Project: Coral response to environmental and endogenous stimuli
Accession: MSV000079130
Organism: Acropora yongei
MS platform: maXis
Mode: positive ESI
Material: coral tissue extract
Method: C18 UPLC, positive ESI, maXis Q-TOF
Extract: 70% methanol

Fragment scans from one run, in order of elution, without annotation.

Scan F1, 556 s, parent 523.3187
153.0618/66, 184.0763/87, 194.1309/64, 197.0757/78
200.9529/74, 203.1282/79, 249.9119/73, 250.8850/68
261.0415/75, 343.2553/77, 435.3268/66, 437.1308/73
455.3514/1000, 456.3541/217, 457.3564/123, 473.3744/68
480.3976/71, 482.3712/93

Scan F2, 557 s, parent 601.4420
168.9590/625, 185.1020/539, 191.0985/548, 200.9513/548
203.1824/529, 205.1246/529, 226.9434/702, 226.9644/519
238.1061/635, 278.1031/548, 341.3118/519, 398.3610/539
467.3545/596, 517.3441/510, 535.3896/1000, 568.4112/635
599.3937/664, 599.4334/770

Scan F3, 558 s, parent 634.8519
135.0418/147, 158.9678/257, 171.1156/157, 192.1095/139
193.1232/160, 219.0932/142, 220.9382/168, 223.1297/136
224.0999/160, 226.9510/1000, 263.1233/181, 281.1081/152
294.9365/168, 320.8579/150, 333.2455/139, 336.9273/241
362.9185/223, 500.3793/139

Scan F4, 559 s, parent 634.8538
100.0793/182, 142.0595/179, 158.9632/173, 165.0525/173
226.9505/1000, 227.0501/164, 294.9395/193, 362.9262/583
365.2068/193, 386.8586/140, 430.9125/581, 489.3382/146
502.3680/220, 503.3175/143, 511.9265/161, 532.3349/173
566.8987/286, 632.3960/143

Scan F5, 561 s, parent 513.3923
104.1109/564, 123.1201/553, 125.0933/702, 126.0991/638
158.9666/1000, 175.0376/606, 217.0889/638, 218.0782/712
226.9500/915, 228.8740/595, 239.9677/564, 243.9456/532
312.1800/617, 313.2006/564, 404.8060/585, 429.2986/617
438.7142/542, 511.3831/606

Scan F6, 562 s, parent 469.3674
125.0621/605, 129.9894/1000, 147.1134/348, 163.0718/477
172.1193/376, 195.1002/358, 200.9476/477, 215.0820/568
225.0573/449, 262.9297/477, 337.1150/587, 407.2000/422
424.8199/559, 425.3369/899, 427.2928/440, 428.2849/385
467.2213/413, 467.8233/642

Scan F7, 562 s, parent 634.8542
112.1198/168, 142.9480/157, 158.9630/710, 195.1391/157
205.1560/160, 222.0727/130, 226.9521/1000, 227.9536/157
269.1654/144, 294.9363/242, 304.2593/149, 307.0986/152
345.2869/162, 362.9144/197, 365.9259/152, 413.2664/144
430.9171/133, 431.9169/138

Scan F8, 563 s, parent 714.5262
200.9529/97, 233.2244/244, 245.2236/145, 261.7753/89
262.2516/1000, 263.2557/257, 272.2556/216, 435.0862/81
504.4755/139, 505.4753/99, 510.2700/75, 516.4785/492
517.4818/243, 518.4802/188, 534.4889/250, 536.4965/118
610.9855/73, 696.5545/101

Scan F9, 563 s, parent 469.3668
129.9880/1000, 139.0792/457, 158.9645/685, 193.0068/761
200.9442/739, 211.0843/685, 226.9538/543, 248.9471/587
262.9196/598, 263.9177/457, 265.1931/467, 309.1733/489
325.3757/489, 345.3641/522, 392.3063/413, 427.2745/391
443.3401/478, 467.5299/348

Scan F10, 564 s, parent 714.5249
121.1008/141, 226.9468/150, 245.2248/148, 250.2546/218
262.2518/1000, 263.2563/355, 272.2570/211, 280.2596/137
368.3156/112, 443.3148/125, 504.4764/221, 516.4734/600
517.4819/122, 518.4977/292, 519.4954/113, 534.4871/609
535.4958/160, 696.5415/145

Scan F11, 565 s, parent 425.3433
109.1013/888, 117.0250/936, 118.9315/603, 135.0043/841
154.0752/587, 157.0613/794, 162.1272/1000, 176.1578/825
204.1873/778, 221.9266/667, 243.2117/873, 257.2384/778
331.1696/762, 351.1721/428, 359.0703/555, 371.1435/635
385.2228/667, 423.1752/555

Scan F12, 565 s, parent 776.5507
148.0115/114, 165.0954/78, 184.0727/1000, 185.0778/73
225.0804/72, 237.1757/75, 262.0859/82, 363.2889/168
377.3157/75, 393.2934/147, 554.3063/74, 665.4939/103
688.4104/76, 758.5640/119, 759.5759/113, 773.5311/313
774.5565/206, 776.5551/74

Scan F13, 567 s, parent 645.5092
138.0342/125, 230.0370/234, 262.2489/242, 264.2683/602
280.2650/392, 281.2575/147, 322.3310/166, 502.4989/465
503.5031/394, 504.5039/200, 518.4902/143, 519.4924/168
520.5050/1000, 521.5078/588, 521.6519/125, 542.3950/141
606.4281/127, 643.4688/198

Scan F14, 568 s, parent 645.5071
134.1089/101, 200.9538/155, 216.9244/108, 247.2450/111
262.2538/266, 263.2601/175, 264.2686/345, 363.2805/106
500.4882/150, 502.4955/638, 503.5076/197, 518.4918/362
520.5102/1000, 521.5096/338, 522.5154/168, 627.5010/135
628.5302/101, 643.5334/151

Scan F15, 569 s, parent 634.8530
150.1280/147, 158.9661/171, 175.0979/81, 177.0044/105
197.0925/101, 226.9495/1000, 227.9563/81, 265.1704/91
294.9399/113, 326.1301/96, 362.9255/137, 405.2820/85
422.9468/83, 435.2813/104, 470.9141/112, 491.3118/91
547.3991/117, 599.3630/96

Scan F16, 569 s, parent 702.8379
158.9622/213, 226.9497/1000, 227.9512/184, 277.0980/120
294.9359/464, 309.0963/162, 314.2717/120, 362.9268/353
363.9370/209, 364.9325/120, 430.9084/127, 436.2992/133
465.3379/124, 501.3051/131, 543.3881/127, 631.8362/156
689.4930/131, 700.4641/129

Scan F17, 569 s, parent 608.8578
148.1166/133, 184.0716/147, 200.9523/1000, 226.9547/192
228.9670/140, 240.0598/140, 263.0907/113, 265.9617/126
336.9235/181, 338.8561/126, 378.8977/113, 437.3448/117
439.3683/160, 466.2227/133, 537.4108/138, 576.6725/142
605.5276/124, 606.4330/174

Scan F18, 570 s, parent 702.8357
159.9757/79, 226.9499/1000, 227.9634/94, 281.1610/82
294.9418/231, 326.8995/92, 344.8723/97, 361.2312/81
362.9234/246, 465.3206/84, 490.3504/97, 496.9255/85
498.9239/86, 499.2395/101, 503.3836/95, 507.3295/81
634.4373/81, 635.4162/88

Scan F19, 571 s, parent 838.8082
125.0574/232, 167.0345/201, 226.9530/495, 289.2304/215
294.9368/300, 339.2885/215, 342.3047/191, 362.9278/830
363.9294/324, 407.1511/201, 413.2576/208, 430.9130/1000
432.9145/229, 433.3609/198, 448.3575/191, 455.3461/195
484.3621/191, 498.9055/246

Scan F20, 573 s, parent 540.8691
107.9632/102, 118.9665/111, 135.0046/85, 158.9604/77
200.9512/1000, 215.1049/84, 226.9543/92, 231.0889/104
243.9389/101, 265.9617/84, 277.0714/114, 279.0659/77
327.2234/77, 336.9208/84, 405.3500/77, 459.4108/77
481.3749/181, 538.6201/121

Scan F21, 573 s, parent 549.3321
145.0965/71, 149.0603/71, 163.0690/78, 199.0671/74
226.9597/74, 229.1145/65, 305.2455/82, 312.2744/86
336.9281/66, 360.2975/74, 446.8965/77, 481.3643/1000
482.3660/362, 483.3726/102, 484.3753/73, 485.3327/82
547.3742/118, 547.4169/76

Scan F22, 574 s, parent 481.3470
104.1060/922, 162.9461/675, 170.1135/701, 179.1013/598
191.9509/546, 197.1137/585, 219.0959/533, 235.1318/507
271.3161/493, 349.9931/507, 352.9668/546, 421.2065/571
439.3558/727, 440.3590/714, 441.2781/493, 442.2738/585
478.5322/1000, 479.5141/701

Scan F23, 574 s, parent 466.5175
133.1005/338, 159.0874/393, 186.2152/365, 193.1550/255
195.0959/303, 211.0078/290, 226.9554/324, 242.2759/1000
252.0987/317, 256.2551/290, 270.3041/393, 295.1068/331
335.3973/427, 374.1655/331, 449.2740/310, 461.3810/296
464.0266/248, 464.5104/296

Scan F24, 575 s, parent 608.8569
143.0683/127, 164.0632/127, 167.0669/129, 200.9507/1000
201.9573/119, 213.1089/107, 218.1617/143, 226.9541/109
228.9506/105, 268.9414/193, 304.2050/115, 336.9318/197
361.2707/127, 439.2279/123, 482.4035/105, 516.9103/147
553.3112/117, 607.3078/105

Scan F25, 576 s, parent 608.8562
150.1244/142, 158.9619/192, 200.9510/1000, 204.9809/113
226.9462/251, 227.9583/142, 268.9376/157, 336.9221/181
402.2968/122, 457.3231/210, 458.3516/124, 481.3796/153
522.3870/118, 605.4367/111, 606.3768/118, 606.4335/190
606.8969/138, 608.8497/132

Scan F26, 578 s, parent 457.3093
123.0409/870, 123.0845/899, 133.0622/594, 182.8961/536
184.8867/870, 195.0970/797, 204.9902/580, 233.0782/536
245.1463/580, 263.1389/753, 269.1811/1000, 301.1458/522
313.2209/507, 321.1960/565, 350.2035/536, 389.3002/927
440.3529/681, 442.3849/594

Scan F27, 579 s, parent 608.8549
133.0263/175, 158.9612/162, 200.9526/475, 226.9544/312
281.1325/169, 294.9399/217, 318.9832/156, 333.9484/166
336.9319/1000, 351.2417/172, 404.9133/379, 421.3297/156
430.3400/166, 457.3170/178, 472.9052/156, 540.3658/156
540.8940/178, 571.4494/182

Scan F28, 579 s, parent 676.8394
100.8556/145, 158.9644/134, 174.9646/142, 184.0725/807
185.0757/164, 200.9532/1000, 226.9542/381, 265.9631/193
336.9285/743, 378.9236/137, 382.1965/134, 404.9224/298
422.8753/137, 446.9199/139, 457.3340/174, 466.5432/156
573.3635/137, 656.4520/145

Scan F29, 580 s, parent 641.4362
136.1175/449, 138.0328/449, 158.9662/435, 200.9540/1000
264.1939/609, 283.2655/456, 449.3213/370, 450.7863/428
462.2715/370, 500.4805/601, 506.3180/442, 519.5167/579
545.4154/384, 573.4064/391, 612.5097/391, 617.4401/377
639.4194/428, 639.4833/689

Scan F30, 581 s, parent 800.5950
155.1392/178, 184.0696/221, 226.9492/252, 247.2361/171
257.2178/192, 275.2377/629, 280.2654/180, 292.2612/456
293.2446/240, 328.3195/1000, 329.3271/174, 330.3226/254
584.5303/193, 590.5529/161, 602.5493/717, 603.5563/157
620.5662/741, 621.5648/307

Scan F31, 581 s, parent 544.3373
200.9471/812, 202.9523/841, 207.1013/754, 226.9506/942
229.1264/870, 270.9767/653, 282.1060/696, 287.1693/667
301.1424/739, 303.2320/739, 305.1132/667, 311.9191/754
420.8412/1000, 475.3400/884, 476.3405/580, 487.3931/754
503.3341/623, 508.4011/725

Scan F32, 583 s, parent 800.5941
184.0755/246, 200.9570/147, 257.2234/474, 275.2351/335
292.2590/303, 310.2691/214, 310.3106/199, 328.3201/1000
329.3260/182, 405.3546/145, 585.5403/201, 590.5396/171
602.5488/408, 603.5568/205, 620.5543/504, 621.5601/303
798.5902/179, 800.6057/218

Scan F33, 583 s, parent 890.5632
158.9601/134, 183.0979/146, 200.9526/130, 272.2458/127
353.1703/144, 363.9365/137, 411.8907/134, 432.4038/132
467.5398/153, 469.3351/151, 495.1031/134, 592.3907/122
614.8276/125, 687.3615/197, 719.4457/127, 819.4567/132
822.6049/1000, 823.6212/465

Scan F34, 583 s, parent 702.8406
146.9803/259, 150.1360/85, 158.9615/157, 226.9499/1000
227.9570/124, 294.9344/121, 362.9239/375, 389.8577/79
430.9106/187, 479.3115/81, 496.4236/77, 517.4050/77
517.4395/114, 548.4381/83, 619.3760/87, 641.4045/157
699.5408/78, 700.5034/151

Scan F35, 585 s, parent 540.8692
132.9704/180, 200.9507/1000, 226.9526/327, 254.2819/139
265.9644/162, 268.9471/201, 270.9733/142, 313.2069/159
320.8573/171, 336.9282/375, 391.1755/153, 411.1160/147
457.3654/147, 475.0211/136, 499.3695/327, 504.8266/165
538.6151/142, 540.8669/162

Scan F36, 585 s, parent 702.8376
158.9630/169, 184.0798/83, 200.9509/71, 226.9501/1000
294.9359/85, 298.9193/72, 301.1324/83, 341.3115/97
362.9260/287, 430.9121/114, 431.2053/80, 457.3361/79
518.4385/115, 641.4276/118, 664.3555/72, 699.9686/88
700.5028/99, 700.5728/90

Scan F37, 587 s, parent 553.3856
189.1118/1000, 216.9363/639, 226.9516/680, 227.0890/764
229.1359/653, 260.2399/820, 263.2072/722, 266.0334/708
281.9395/750, 297.1398/806, 336.1399/611, 353.1525/708
353.2797/708, 399.1557/639, 485.3553/653, 495.3568/847
518.3539/736, 533.4510/611

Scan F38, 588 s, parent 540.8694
133.9800/214, 158.9641/274, 200.9525/1000, 226.9492/290
232.1674/164, 252.1510/183, 265.9626/312, 268.9470/199
270.9870/192, 294.9346/177, 336.9248/927, 365.8991/192
404.9132/164, 408.1039/177, 455.3170/161, 473.3578/170
475.3672/173, 525.4351/202

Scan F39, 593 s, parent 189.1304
91.0503/149, 107.0858/165, 120.9605/181, 128.9639/122
134.0958/1000, 135.0434/82, 145.0752/101, 148.1064/101
149.1186/575, 150.1244/144, 160.1186/322, 169.2014/51
173.1042/114, 174.1309/303

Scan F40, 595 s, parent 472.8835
134.9995/149, 158.9642/163, 183.1326/149, 197.9729/132
200.9532/1000, 210.9332/166, 221.9648/149, 226.9423/146
227.9495/146, 228.9512/132, 265.9707/132, 335.1139/152
403.3038/146, 439.3667/160, 470.4073/140, 470.4375/129
471.2580/186, 471.3238/166

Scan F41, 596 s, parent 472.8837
123.1151/154, 158.9649/244, 200.9527/1000, 201.9608/109
206.1082/125, 226.9502/151, 227.1180/119, 252.8711/167
265.9628/135, 270.7337/133, 270.9793/180, 276.9282/109
310.9350/279, 336.9253/127, 339.1592/143, 359.1528/164
407.3588/164, 471.0119/103

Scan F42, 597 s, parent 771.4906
158.9632/304, 162.0514/88, 174.9741/88, 184.0701/368
200.9444/127, 226.9502/1000, 265.9584/96, 281.9357/106
294.9373/511, 330.2580/81, 362.6699/78, 362.9245/412
430.9105/367, 498.8945/74, 567.4474/85, 685.4852/76
737.5158/74, 768.5777/98

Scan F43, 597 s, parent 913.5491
158.9597/101, 226.9547/393, 242.9256/193, 243.9451/95
271.9802/117, 383.0663/99, 430.9142/165, 470.9052/126
514.8882/101, 630.3110/128, 715.9064/95, 775.5068/99
775.5567/107, 845.5891/1000, 846.6019/420, 847.6100/126
868.4628/99, 880.8228/113

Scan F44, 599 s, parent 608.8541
84.0431/95, 133.1012/95, 158.9673/102, 184.0795/144
200.9512/1000, 211.0494/99, 226.9503/255, 234.1879/109
336.9276/167, 349.1353/95, 391.3014/93, 395.9210/144
474.3315/107, 573.4352/144, 574.4587/107, 576.3995/129
592.5800/97, 605.4261/102

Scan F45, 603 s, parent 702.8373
158.9638/151, 165.0878/57, 201.9470/52, 226.9506/1000
227.0975/56, 227.9526/96, 229.9586/57, 242.9326/53
292.1142/54, 294.9386/151, 362.9254/322, 363.9267/54
391.3013/49, 430.9130/108, 604.4548/55, 641.4159/50
671.4883/53, 701.0895/50

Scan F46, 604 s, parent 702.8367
158.9663/149, 216.8716/70, 226.9515/1000, 227.9534/115
231.1071/84, 242.9453/71, 281.9224/69, 294.9385/97
295.9468/66, 303.1941/65, 362.9223/210, 366.9082/65
430.9149/296, 469.9341/66, 599.3141/115, 642.4052/76
668.4241/74, 700.5043/153

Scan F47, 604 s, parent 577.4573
90.9728/645, 158.9596/559, 175.9601/613, 200.9510/570
212.0627/591, 226.9489/537, 239.9642/753, 242.9174/537
260.8937/570, 304.9722/656, 430.2881/580, 436.8854/537
442.3182/634, 545.5242/537, 574.4545/839, 575.3616/645
575.4123/677, 575.4589/1000

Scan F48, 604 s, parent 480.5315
229.8562/695, 242.2850/712, 249.1072/525, 254.2535/458
254.2757/1000, 256.2971/915, 270.3122/780, 313.0275/610
332.1814/695, 351.3890/576, 363.1818/712, 390.2985/898
433.1372/475, 436.9645/458, 462.3033/746, 476.9709/525
477.2535/678, 478.6806/593

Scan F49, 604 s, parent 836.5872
171.0997/147, 185.0476/136, 226.9507/1000, 294.9397/241
302.1104/126, 320.2589/130, 341.2305/159, 362.9227/547
363.9304/174, 380.9193/138, 389.2180/132, 430.9146/516
431.9328/172, 476.3105/130, 498.9084/216, 566.8802/180
632.5116/145, 833.4175/128

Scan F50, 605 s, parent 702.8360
158.9643/138, 226.9511/420, 269.0348/97, 294.9423/233
298.9196/101, 362.9272/1000, 400.9034/102, 430.9133/780
431.9218/169, 437.1732/116, 498.9039/326, 518.5037/120
566.9047/111, 631.4169/104, 633.3237/99, 633.4556/113
634.8522/99, 668.3994/97

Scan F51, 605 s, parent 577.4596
184.0746/465, 223.1416/495, 226.9548/1000, 285.2744/545
306.9417/586, 321.1611/596, 329.1998/434, 340.3272/525
379.9379/565, 445.3167/444, 461.3674/434, 465.2784/424
467.3499/646, 506.3716/465, 520.7856/525, 574.3578/465
575.4291/616, 575.4683/798

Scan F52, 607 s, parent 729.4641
135.0833/808, 137.0169/1000, 160.9766/767, 216.9303/794
226.9502/918, 265.9551/685, 332.0002/712, 362.9128/781
378.9024/685, 389.8584/753, 393.3083/781, 401.9396/767
463.3952/740, 502.8972/712, 506.1202/699, 514.8930/808
670.6129/850, 685.4349/685

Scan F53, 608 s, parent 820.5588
143.1566/406, 158.9697/312, 162.9691/318, 184.0706/365
206.0708/318, 222.0772/312, 226.9501/1000, 265.9572/524
397.2869/424, 409.1636/318, 419.3304/306, 438.1989/447
478.8352/288, 674.7285/447, 790.9872/324, 816.5455/306
817.5280/300, 818.5667/335

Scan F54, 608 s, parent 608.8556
129.9851/101, 141.0996/132, 158.9660/226, 199.0634/117
200.9512/1000, 201.9548/110, 226.9508/401, 265.9543/314
302.2162/114, 336.9254/222, 475.3836/117, 497.3315/159
521.3412/110, 535.2928/121, 538.4191/117, 573.4442/139
577.3582/103, 606.4435/220

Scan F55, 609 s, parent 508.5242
105.0709/921, 150.9339/810, 167.8320/984, 177.0116/730
200.9492/698, 226.9497/683, 238.9468/842, 242.2839/714
242.9225/730, 262.8539/667, 327.2220/921, 337.1531/683
362.3349/1000, 372.1707/921, 461.3474/730, 466.5085/826
469.6689/698, 506.5618/714

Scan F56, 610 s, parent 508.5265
124.0399/861, 158.9600/708, 169.0438/754, 174.9553/708
191.9681/738, 213.0429/815, 226.9573/723, 236.9887/784
270.3116/677, 320.8674/1000, 331.1259/708, 350.2364/754
372.7208/692, 375.0528/830, 469.3142/754, 470.3775/800
506.3651/692, 506.5623/723

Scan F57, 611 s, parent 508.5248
90.9767/610, 129.9836/663, 158.9655/714, 221.0476/598
240.2140/753, 261.1319/663, 265.1739/558, 265.9685/571
270.3158/571, 316.7961/663, 371.1610/676, 405.2463/1000
465.3604/571, 469.3320/922, 473.3837/649, 474.3151/766
475.3701/805, 506.5620/663

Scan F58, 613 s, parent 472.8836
129.9937/137, 161.0574/163, 200.9534/1000, 201.9472/119
203.0687/153, 251.1184/130, 270.9759/153, 281.3079/150
282.1363/174, 335.9973/124, 336.2234/137, 336.9281/225
389.2887/119, 404.3889/145, 406.3443/130, 470.2103/137
470.2755/132, 471.3409/262

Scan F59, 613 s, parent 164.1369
94.0640/47, 106.0665/89, 107.0712/60, 118.0645/101
120.0791/269, 121.0869/104, 122.0939/75, 134.0955/596
135.1037/1000, 135.1356/64, 136.1058/223, 137.9167/50
146.0930/111, 147.0838/79, 147.1045/72, 148.1105/157
149.1176/230, 161.1196/69

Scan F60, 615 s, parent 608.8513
158.9602/419, 200.9506/1000, 226.9511/277, 242.9320/152
265.9597/179, 275.1590/163, 293.2050/280, 310.9246/179
313.2685/176, 321.8552/157, 336.9426/176, 352.9002/179
404.9319/149, 428.0108/149, 476.3826/165, 593.6058/184
605.4678/336, 606.4821/480
